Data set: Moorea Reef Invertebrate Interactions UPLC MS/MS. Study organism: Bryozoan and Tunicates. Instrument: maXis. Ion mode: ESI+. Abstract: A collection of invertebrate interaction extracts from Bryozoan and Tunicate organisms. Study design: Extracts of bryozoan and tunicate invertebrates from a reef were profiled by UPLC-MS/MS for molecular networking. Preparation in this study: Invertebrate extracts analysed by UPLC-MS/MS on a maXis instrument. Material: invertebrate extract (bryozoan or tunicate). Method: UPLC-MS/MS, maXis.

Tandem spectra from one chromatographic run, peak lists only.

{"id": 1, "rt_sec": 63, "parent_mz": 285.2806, "data": {"98.097": 53,"116.929": 51,"171.057": 47,"216.938": 85,"217.002": 53,"220.905": 49,"250.929": 51,"252.968": 61,"260.935": 53,"269.916": 100}}

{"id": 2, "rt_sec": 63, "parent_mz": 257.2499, "data": {"124.984": 52,"130.998": 49,"140.913": 100,"166.930": 49,"198.939": 53,"202.917": 53,"216.920": 51,"218.937": 54,"236.948": 52,"238.915": 58}}

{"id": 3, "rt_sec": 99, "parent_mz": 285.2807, "data": {"134.943": 42,"148.999": 49,"175.908": 50,"216.952": 44,"225.896": 43,"234.947": 100,"241.897": 48,"246.897": 41,"263.905": 51,"270.922": 61}}

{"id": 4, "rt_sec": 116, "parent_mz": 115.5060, "data": {"97.993": 100}}

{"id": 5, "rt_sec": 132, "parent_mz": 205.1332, "data": {"97.959": 56,"120.953": 50,"135.945": 43,"138.960": 45,"138.988": 100,"140.951": 45,"156.958": 47,"174.982": 88,"177.953": 46,"182.976": 46}}

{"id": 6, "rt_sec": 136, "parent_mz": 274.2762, "data": {"152.953": 35,"158.012": 34,"158.925": 64,"178.928": 36,"179.903": 42,"198.937": 34,"203.930": 38,"212.919": 46,"234.958": 100,"264.918": 38}}

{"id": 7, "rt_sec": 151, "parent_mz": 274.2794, "data": {"140.078": 59,"166.091": 81,"168.923": 51,"169.021": 52,"182.936": 52,"208.881": 56,"225.907": 53,"235.951": 100,"244.940": 74,"268.941": 52}}

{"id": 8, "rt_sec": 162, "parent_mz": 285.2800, "data": {"109.100": 38,"157.188": 50,"176.899": 58,"184.924": 39,"210.950": 39,"212.919": 40,"216.068": 42,"226.919": 46,"251.900": 100,"269.923": 48}}

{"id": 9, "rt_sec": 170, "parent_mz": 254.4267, "data": {"167.028": 16,"174.981": 14,"198.930": 26,"216.938": 26,"234.782": 14,"234.949": 100,"235.950": 15,"236.949": 16,"237.147": 14,"242.915": 15}}

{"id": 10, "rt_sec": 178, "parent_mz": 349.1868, "data": {"190.129": 49,"209.074": 39,"216.896": 55,"224.052": 33,"269.914": 59,"283.990": 47,"291.881": 43,"323.221": 48,"341.972": 37,"349.185": 100}}

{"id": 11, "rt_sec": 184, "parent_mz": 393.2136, "data": {"180.053": 11,"202.834": 10,"250.910": 10,"273.126": 9,"305.854": 10,"310.831": 10,"325.255": 9,"336.879": 11,"355.091": 10,"393.209": 100}}

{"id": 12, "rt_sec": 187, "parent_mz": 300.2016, "data": {"84.102": 87,"109.044": 87,"141.048": 85,"163.024": 90,"164.973": 84,"216.127": 92,"231.929": 100,"257.257": 87,"274.947": 90,"282.050": 100}}
